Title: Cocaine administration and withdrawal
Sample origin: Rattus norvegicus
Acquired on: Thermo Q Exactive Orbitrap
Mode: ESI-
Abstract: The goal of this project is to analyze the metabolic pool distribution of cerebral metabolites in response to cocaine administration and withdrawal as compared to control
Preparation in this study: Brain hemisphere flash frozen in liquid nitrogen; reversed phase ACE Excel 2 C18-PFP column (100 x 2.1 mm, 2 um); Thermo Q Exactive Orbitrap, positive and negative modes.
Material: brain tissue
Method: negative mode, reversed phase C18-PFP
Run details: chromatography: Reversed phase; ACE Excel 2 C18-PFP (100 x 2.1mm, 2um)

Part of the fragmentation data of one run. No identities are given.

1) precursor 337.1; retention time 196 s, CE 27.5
20-100%: [293.1]
0-20%: [294.1]

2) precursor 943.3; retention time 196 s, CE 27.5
20-100%: [637.2; 897.5; 898.5; 925.5]
0-20%: [539.2; 619.2; 638.3; 829.5; 869.5; 883.6; 899.5; 905.5; 911.8; 912.6; 919.7; 920.7; 923.8; 924.8; 926.6; 933.0; 933.9; 934.5]

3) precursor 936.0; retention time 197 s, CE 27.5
20-100%: [841.8; 894.0; 903.6; 916.6; 917.7; 918.9]
0-20%: [539.2; 596.4; 610.9; 619.5; 651.8; 653.2; 688.9; 744.0; 786.1; 802.4; 823.5; 898.1; 904.5; 912.5; 915.3; 926.2]

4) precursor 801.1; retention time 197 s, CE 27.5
20-100%: [690.1]
0-20%: [668.2; 690.9]

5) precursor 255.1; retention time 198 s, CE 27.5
20-100%: [211.1; 222.1; 224.2; 227.1; 236.9; 255.2]
0-20%: [73.8; 101.0; 112.9; 138.8; 148.8; 154.1; 162.1; 181.0; 193.3; 195.1; 196.6; 210.0; 212.1; 215.8; 226.0; 238.0]

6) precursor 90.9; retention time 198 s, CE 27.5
20-100%: [91.0]
0-20%: [58.9; 70.9; 89.0]

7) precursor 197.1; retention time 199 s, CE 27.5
20-100%: [124.9]
0-20%: [125.9; 153.0; 154.1; 165.0; 179.1; 180.9]

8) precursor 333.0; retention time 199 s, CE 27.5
20-100%: [289.1]
0-20%: [290.1]

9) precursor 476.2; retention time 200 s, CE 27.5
20-100%: [281.0]
0-20%: [194.0; 282.1]

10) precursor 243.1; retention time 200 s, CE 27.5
20-100%: [181.1; 199.1; 200.0; 225.1]
0-20%: [73.9; 87.0; 131.0; 168.0; 182.4; 183.0; 184.0; 197.9; 201.0; 226.6]

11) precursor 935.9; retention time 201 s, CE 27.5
20-100%: [539.2; 540.3; 619.2; 637.1; 638.3; 916.8; 917.7; 926.2]
0-20%: [541.4; 557.2; 620.3; 639.4; 762.5; 775.2; 801.3; 824.1; 858.1; 877.6; 904.3; 905.4; 912.4; 918.7]

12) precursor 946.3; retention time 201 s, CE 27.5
20-100%: [561.2; 659.2; 660.2; 829.5; 928.4]
0-20%: [512.9; 539.3; 562.3; 661.4; 694.3; 825.2; 830.4; 834.1; 880.5; 897.8; 902.4; 906.6; 914.2; 927.0; 929.2; 936.0; 936.7]

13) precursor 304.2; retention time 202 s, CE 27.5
20-100%: [260.1]
0-20%: [99.1; 173.1; 226.0; 242.4; 261.2]

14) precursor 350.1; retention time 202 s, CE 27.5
20-100%: [245.1; 263.0]
0-20%: [211.1; 332.0]

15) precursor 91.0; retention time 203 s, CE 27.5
20-100%: [91.0]
0-20%: [59.0; 70.9; 89.0]

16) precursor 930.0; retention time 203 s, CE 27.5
20-100%: [863.2; 911.4; 912.2; 913.1]
0-20%: [790.6; 792.4; 801.1; 819.2; 831.9; 832.5; 841.1; 842.1; 864.1; 898.7; 899.3; 902.6; 903.2; 904.0; 905.4; 906.2; 908.7; 920.6]

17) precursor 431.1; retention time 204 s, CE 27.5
20-100%: [273.1; 305.3; 319.1; 349.2; 350.2; 351.1]
0-20%: [241.3; 243.1; 274.3; 275.2; 276.2; 287.1; 290.2; 306.1; 317.2; 320.1; 352.2; 355.3; 356.4; 387.4; 412.4; 413.3]

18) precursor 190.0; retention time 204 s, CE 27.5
20-100%: [147.0; 190.0]
0-20%: [146.1; 148.0; 174.9; 176.0]

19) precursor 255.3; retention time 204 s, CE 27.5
20-100%: [193.1; 237.1]
0-20%: [85.1; 123.8; 154.0; 168.0; 192.0; 194.2; 210.0; 211.2; 238.2]

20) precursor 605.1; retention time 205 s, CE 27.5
20-100%: [414.1]
0-20%: [397.2; 412.1; 588.3]

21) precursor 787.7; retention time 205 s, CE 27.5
20-100%: [778.7]
0-20%: [728.3; 729.4; 766.1; 769.7; 770.6; 779.5]

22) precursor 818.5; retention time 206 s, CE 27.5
20-100%: [723.3; 723.9; 772.3; 787.6; 800.6; 801.5; 809.3]
0-20%: [607.2; 655.0; 676.6; 715.6; 724.6; 733.0; 763.5; 764.2; 769.4; 772.9; 773.6; 778.4; 788.4; 796.7; 810.2]

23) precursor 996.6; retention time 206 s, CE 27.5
20-100%: [957.1; 964.9; 966.0; 967.0; 972.3; 978.0; 981.1]
0-20%: [812.2; 887.7; 942.2; 950.8; 951.6; 955.7; 958.0; 963.4; 973.0; 973.9; 974.8; 977.4; 978.9; 981.9; 986.7]

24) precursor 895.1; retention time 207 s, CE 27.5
20-100%: [856.2; 865.2; 870.8; 871.4; 880.1]
0-20%: [783.1; 783.7; 787.7; 796.3; 835.0; 835.7; 841.1; 849.9; 850.6; 862.3; 866.0; 877.2; 880.9]

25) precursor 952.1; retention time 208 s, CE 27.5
20-100%: [907.2; 913.2; 921.9; 922.6; 928.1; 937.1]
0-20%: [898.2; 904.6; 908.1; 914.0; 919.2; 919.9; 929.0; 933.9; 934.7; 938.0]

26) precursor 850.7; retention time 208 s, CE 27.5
20-100%: [739.5; 740.1]
0-20%: [627.4; 717.8]

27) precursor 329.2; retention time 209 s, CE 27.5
20-100%: [271.2; 311.1]
0-20%: [253.2; 254.1; 267.3; 272.2; 285.2; 312.2]

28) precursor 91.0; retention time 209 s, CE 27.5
20-100%: [91.0]
0-20%: [58.9; 70.9; 89.0]

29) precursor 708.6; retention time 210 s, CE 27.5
20-100%: [678.6; 685.0; 693.6]
0-20%: [573.9; 663.5; 669.6; 676.9; 679.5; 684.3; 690.3; 694.5; 699.7]

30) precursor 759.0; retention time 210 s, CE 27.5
20-100%: [739.4; 743.8; 748.1; 748.9]
0-20%: [377.7; 591.7; 650.6; 677.0; 691.8; 700.9; 704.0; 705.3; 715.6; 716.9; 736.3; 741.4; 742.2; 743.2; 746.1; 746.9; 749.9; 750.5]

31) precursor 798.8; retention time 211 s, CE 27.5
20-100%: [743.4; 765.3]
0-20%: [466.7; 500.6; 517.0; 680.1; 708.2; 709.3; 710.1; 738.8; 739.6; 744.0; 753.8; 760.6; 761.4; 766.3; 767.2; 775.9; 779.5; 782.1; 783.3; 785.3]

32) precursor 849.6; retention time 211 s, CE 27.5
20-100%: [816.1]
0-20%: [708.6; 739.5; 760.6; 761.2; 775.3; 776.1; 789.8; 794.3; 795.2; 811.7; 817.6; 836.4]

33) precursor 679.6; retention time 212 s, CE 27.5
20-100%: [652.7]
0-20%: [462.0; 471.9; 506.8; 516.7; 609.2; 632.0; 635.4; 647.8; 649.2; 653.8; 658.7; 660.6]

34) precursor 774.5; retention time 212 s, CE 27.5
20-100%: [754.2; 758.7]
0-20%: [717.0; 726.0; 755.0; 760.5; 761.5; 763.0]

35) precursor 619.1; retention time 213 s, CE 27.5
20-100%: [603.1; 606.7; 610.0]
0-20%: [467.8; 474.3; 477.8; 478.5; 483.7; 600.3; 601.4]

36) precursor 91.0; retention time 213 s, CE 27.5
20-100%: [90.9]
0-20%: [59.0; 71.0; 89.1]

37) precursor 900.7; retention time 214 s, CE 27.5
20-100%: [885.5; 886.3]
0-20%: [787.9; 832.7; 876.9; 877.7; 881.8; 887.1; 890.0]

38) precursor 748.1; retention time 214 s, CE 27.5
20-100%: [703.6; 714.5; 732.2; 732.9; 737.1]
0-20%: [516.9; 666.9; 667.6; 689.1; 690.0; 692.4; 693.3; 698.6; 699.3; 702.9; 709.0; 710.1; 710.7; 721.5; 723.4; 727.9; 729.9]

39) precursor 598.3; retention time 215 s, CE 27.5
20-100%: [516.9; 562.8; 571.4; 585.8; 586.5; 589.3]
0-20%: [444.4; 466.0; 472.0; 473.7; 500.8; 507.3; 510.8; 517.7; 554.2; 559.4; 566.6; 567.2; 567.8; 568.5; 577.7; 582.4]

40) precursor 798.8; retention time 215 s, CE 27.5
20-100%: [754.4; 765.3; 783.3; 787.8]
0-20%: [517.0; 660.3; 693.4; 708.5; 749.9; 753.7; 760.7; 761.4; 764.7; 766.5; 775.6; 776.5]

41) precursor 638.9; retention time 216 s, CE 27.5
20-100%: [516.8; 603.3; 612.0; 626.4]
0-20%: [472.3; 506.8; 510.8; 526.8; 599.8; 605.1; 608.7; 617.9; 622.9; 628.6; 629.9]

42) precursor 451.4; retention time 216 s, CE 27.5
20-100%: [225.2; 433.3]
0-20%: [226.3; 333.3; 351.3; 367.3; 368.3; 434.4]

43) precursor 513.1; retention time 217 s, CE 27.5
20-100%: [451.3]
0-20%: [350.9; 394.0; 414.4; 424.2; 425.0; 468.2; 469.1; 494.2; 495.2; 496.2]

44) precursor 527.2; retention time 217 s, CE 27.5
20-100%: [451.3; 483.2]
0-20%: [228.9; 366.3; 398.3; 401.2; 424.3; 440.3; 441.8; 452.1; 456.1; 482.4; 484.5; 490.2; 508.2; 509.3; 510.2]

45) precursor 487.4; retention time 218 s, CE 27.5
20-100%: [411.4; 412.5; 443.2; 451.3; 452.3; 468.2; 469.3]
0-20%: [242.1; 343.3; 349.4; 373.0; 381.2; 399.5; 407.3; 413.4; 424.4; 425.3; 428.3; 442.2; 444.1; 457.6; 470.3]

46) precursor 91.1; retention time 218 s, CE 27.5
20-100%: [91.0]
0-20%: [58.9; 70.9; 88.9]

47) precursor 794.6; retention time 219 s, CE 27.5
20-100%: [785.7]
0-20%: [716.8; 742.4; 743.4; 765.2; 776.7; 786.5]

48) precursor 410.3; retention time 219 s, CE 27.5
20-100%: [128.1; 263.1; 281.2; 392.2]
0-20%: [153.9; 219.2; 220.1; 264.0; 282.1; 329.1; 331.1; 348.3; 349.3; 366.2; 374.1; 391.3; 393.3]

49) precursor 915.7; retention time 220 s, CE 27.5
20-100%: [906.5; 907.2]
0-20%: [375.2; 792.3; 851.4; 882.7; 894.9; 897.9; 899.1; 908.0]

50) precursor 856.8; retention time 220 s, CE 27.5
20-100%: [797.1]
0-20%: [674.4; 708.6; 717.1; 718.1; 746.5; 792.4; 793.2; 796.5; 801.8; 824.1; 837.0; 843.5; 844.7]

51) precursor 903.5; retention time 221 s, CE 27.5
20-100%: [454.4; 505.3; 562.3; 619.3; 641.2; 732.4; 754.3; 789.4; 885.3; 886.5]
0-20%: [397.2; 414.3; 448.3; 470.4; 471.3; 567.3; 568.3; 585.4; 620.4; 733.3; 755.3; 790.6]

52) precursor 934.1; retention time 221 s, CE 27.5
20-100%: [681.6; 709.8; 710.6; 833.7; 924.7]
0-20%: [591.4; 592.3; 646.6; 672.5; 674.3; 675.2; 682.6; 701.0; 711.6; 758.8; 767.4; 768.0; 834.6; 903.4; 915.6; 916.7; 925.5]

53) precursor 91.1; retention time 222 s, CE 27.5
20-100%: [91.0]
0-20%: [59.0; 70.9; 88.9]

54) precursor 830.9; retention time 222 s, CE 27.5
20-100%: [742.0; 771.1; 775.3]
0-20%: [700.3; 708.5; 738.0; 742.8; 744.1; 766.5; 772.1; 776.0; 789.1; 792.9; 797.1; 797.7; 798.4; 809.3; 815.2; 816.1; 817.1; 820.6]

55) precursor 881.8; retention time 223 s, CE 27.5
20-100%: [792.9; 821.9; 826.4; 848.1]
0-20%: [660.4; 708.7; 766.3; 767.2; 775.4; 776.3; 788.3; 793.7; 817.8; 823.0; 827.3; 839.3; 843.3; 844.1; 847.5; 849.1; 867.9; 870.0]

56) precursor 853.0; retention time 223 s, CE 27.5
20-100%: [819.6]
0-20%: [693.9; 708.4; 709.5; 759.7; 760.4; 764.3; 766.6; 775.3; 776.1; 793.1; 794.0; 797.8; 810.2; 815.2; 820.9; 839.7; 841.4]

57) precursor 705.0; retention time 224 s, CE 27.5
20-100%: [660.9; 678.4]
0-20%: [461.8; 466.3; 472.1; 472.8; 510.5; 516.7; 559.4; 634.2; 642.3; 643.2; 652.4; 670.5; 674.7; 675.5; 679.2; 686.3; 687.4; 690.8]

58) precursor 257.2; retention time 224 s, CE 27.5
20-100%: [195.2; 239.1]
0-20%: [196.2; 240.2]

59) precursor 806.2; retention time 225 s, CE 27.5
20-100%: [790.7]
0-20%: [717.0; 726.1; 786.2; 790.0; 792.0; 794.9]

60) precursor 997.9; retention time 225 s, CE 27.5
20-100%: [745.6; 774.2]
0-20%: [710.2; 719.3; 720.4; 736.9; 738.6; 746.5; 765.2; 773.0; 775.2; 822.8; 831.6; 864.9; 897.7; 904.4; 933.0; 960.3; 967.2; 979.8; 988.5; 989.3]

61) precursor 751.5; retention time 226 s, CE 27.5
20-100%: [696.2; 707.0; 718.0; 735.9]
0-20%: [511.3; 516.6; 558.7; 674.1; 685.0; 691.5; 697.0; 702.4; 703.1; 708.5; 713.2; 714.0; 725.0; 731.2; 733.4; 734.4; 736.7; 740.2]

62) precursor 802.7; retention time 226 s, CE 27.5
20-100%: [757.8; 764.3; 768.4; 769.0; 775.6; 786.7]
0-20%: [472.0; 516.7; 660.4; 708.5; 709.4; 749.1; 753.9; 759.7; 767.3; 770.0; 776.6; 779.7; 782.4; 787.6; 788.9; 791.0]

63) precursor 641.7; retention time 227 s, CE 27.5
20-100%: [516.8; 605.9; 614.8; 629.2]
0-20%: [472.5; 506.7; 511.0; 517.9; 531.6; 532.4; 546.3; 599.1; 606.8; 611.3; 615.7; 616.4; 618.1; 621.3; 624.6; 625.9; 629.9; 632.7]
